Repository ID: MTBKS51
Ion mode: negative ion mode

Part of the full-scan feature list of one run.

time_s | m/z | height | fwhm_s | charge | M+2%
601 | 157.861 | 8.1e0 | 5 | - | -
602 | 125.873 | 4.4e1 | 15 | - | -
602 | 162.839 | 2.6e1 | 3 | - | -
602 | 173.870 | 1.3e1 | 6 | - | -
602 | 368.974 | 8.1e0 | 4 | - | -
602 | 227.795 | 2.0e0 | 4 | - | -
603 | 118.990 | 1.2e1 | 3 | - | -
603 | 209.837 | 3.0e0 | 3 | - | -
603 | 158.849 | 2.0e0 | 4 | - | -
603 | 114.935 | 1.2e1 | 10 | - | -
604 | 207.832 | 1.3e1 | 5 | - | -
604 | 143.991 | 5.3e0 | 3 | - | -
604 | 117.926 | 2.9e1 | 16 | - | -
604 | 195.811 | 2.7e1 | 8 | - | -
604 | 172.828 | 1.9e1 | 11 | - | -
604 | 157.870 | 7.1e0 | 6 | - | -
605 | 162.842 | 2.7e1 | 2 | - | -
605 | 339.197 | 1.9e1 | 3 | - | -
605 | 206.968 | 1.7e1 | 7 | - | -
605 | 183.013 | 9.1e0 | 3 | - | -
605 | 201.799 | 6.1e0 | 7 | - | -
606 | 159.864 | 2.3e1 | 3 | - | -
607 | 102.947 | 2.6e1 | 16 | - | -
607 | 135.894 | 9.2e0 | 4 | - | -
607 | 101.933 | 8.1e0 | 6 | - | -
607 | 406.271 | 8.1e0 | 6 | - | -
607 | 100.929 | 2.4e1 | 12 | - | -
608 | 103.922 | 1.4e1 | 2 | - | -
608 | 265.147 | 8.8e0 | 5 | - | -
608 | 152.910 | 4.1e0 | 4 | - | -
609 | 162.983 | 1.2e1 | 7 | - | -
609 | 195.813 | 2.5e1 | 5 | - | -
609 | 207.827 | 1.0e1 | 3 | - | -
609 | 146.936 | 9.1e0 | 4 | - | -
610 | 168.837 | 1.4e1 | 7 | - | -
610 | 141.866 | 1.2e1 | 8 | - | -
610 | 112.985 | 1.0e1 | 9 | - | -
610 | 101.938 | 8.1e0 | 4 | - | -
611 | 125.872 | 3.7e1 | 3 | - | -
611 | 162.840 | 2.9e1 | 8 | - | -
611 | 123.899 | 9.1e0 | 3 | - | -
611 | 174.871 | 9.1e0 | 5 | - | -
611 | 143.865 | 6.2e0 | 9 | - | -
612 | 137.009 | 3.2e1 | 14 | - | -
612 | 145.933 | 1.1e1 | 7 | - | -
612 | 195.806 | 3.1e1 | 7 | - | -
612 | 160.842 | 3.0e1 | 11 | - | -
612 | 103.919 | 1.4e1 | 6 | - | -
612 | 174.827 | 7.8e0 | 4 | - | -
613 | 183.007 | 1.2e1 | 6 | - | -
613 | 172.832 | 1.9e1 | 5 | - | -
614 | 118.997 | 7.1e0 | 4 | - | -
614 | 209.824 | 5.1e0 | 4 | - | -
614 | 134.894 | 2.5e1 | 12 | - | -
615 | 206.971 | 1.7e1 | 9 | - | -
615 | 249.152 | 2.1e1 | 8 | - | -
615 | 103.917 | 9.1e0 | 2 | - | -
615 | 164.832 | 8.1e0 | 9 | - | -
615 | 177.845 | 8.1e0 | 4 | - | -
616 | 114.937 | 8.1e0 | 7 | - | -
616 | 405.258 | 2.5e1 | 8 | - | -
616 | 141.871 | 1.2e1 | 5 | - | -
617 | 170.835 | 2.4e1 | 10 | - | -
617 | 339.200 | 1.9e1 | 8 | - | -
617 | 216.852 | 7.1e0 | 6 | - | -
618 | 146.938 | 1.2e1 | 4 | - | -
618 | 180.865 | 8.1e0 | 3 | - | -
619 | 125.925 | 1.9e1 | 2 | - | -
619 | 168.985 | 5.1e0 | 3 | - | -
619 | 117.924 | 2.0e1 | 4 | - | -
620 | 199.809 | 1.7e1 | 3 | - | -
620 | 406.275 | 7.1e0 | 5 | - | -
621 | 159.861 | 1.3e1 | 3 | - | -
622 | 122.895 | 6.1e0 | 3 | - | -
622 | 188.842 | 6.1e0 | 6 | - | -
622 | 197.807 | 4.4e1 | 9 | - | -
623 | 134.896 | 1.8e1 | 5 | - | -
623 | 134.986 | 1.3e1 | 10 | - | -
623 | 168.846 | 7.1e0 | 5 | - | -
624 | 145.927 | 9.1e0 | 10 | - | -
624 | 172.830 | 2.0e1 | 4 | - | -
625 | 164.838 | 1.2e1 | 11 | - | -
625 | 183.014 | 1.1e1 | 12 | - | -
625 | 174.826 | 1.0e1 | 9 | - | -
625 | 218.860 | 6.1e0 | 5 | - | -
625 | 135.897 | 8.1e0 | 8 | - | -
625 | 188.835 | 6.1e0 | 6 | - | -
626 | 162.841 | 3.1e1 | 10 | - | -
626 | 100.928 | 2.2e1 | 6 | - | -
626 | 205.841 | 1.3e1 | 5 | - | -
627 | 134.890 | 1.8e1 | 12 | - | -
627 | 143.981 | 5.1e0 | 5 | - | -
628 | 405.258 | 3.1e1 | 6 | - | -
628 | 117.927 | 2.9e1 | 17 | - | -
629 | 125.873 | 4.2e1 | 7 | - | -
629 | 160.841 | 3.2e1 | 19 | - | -
629 | 102.948 | 2.2e1 | 13 | - | -
629 | 114.936 | 1.5e1 | 12 | - | -
629 | 112.984 | 1.1e1 | 3 | - | -
629 | 188.845 | 6.1e0 | 5 | - | -
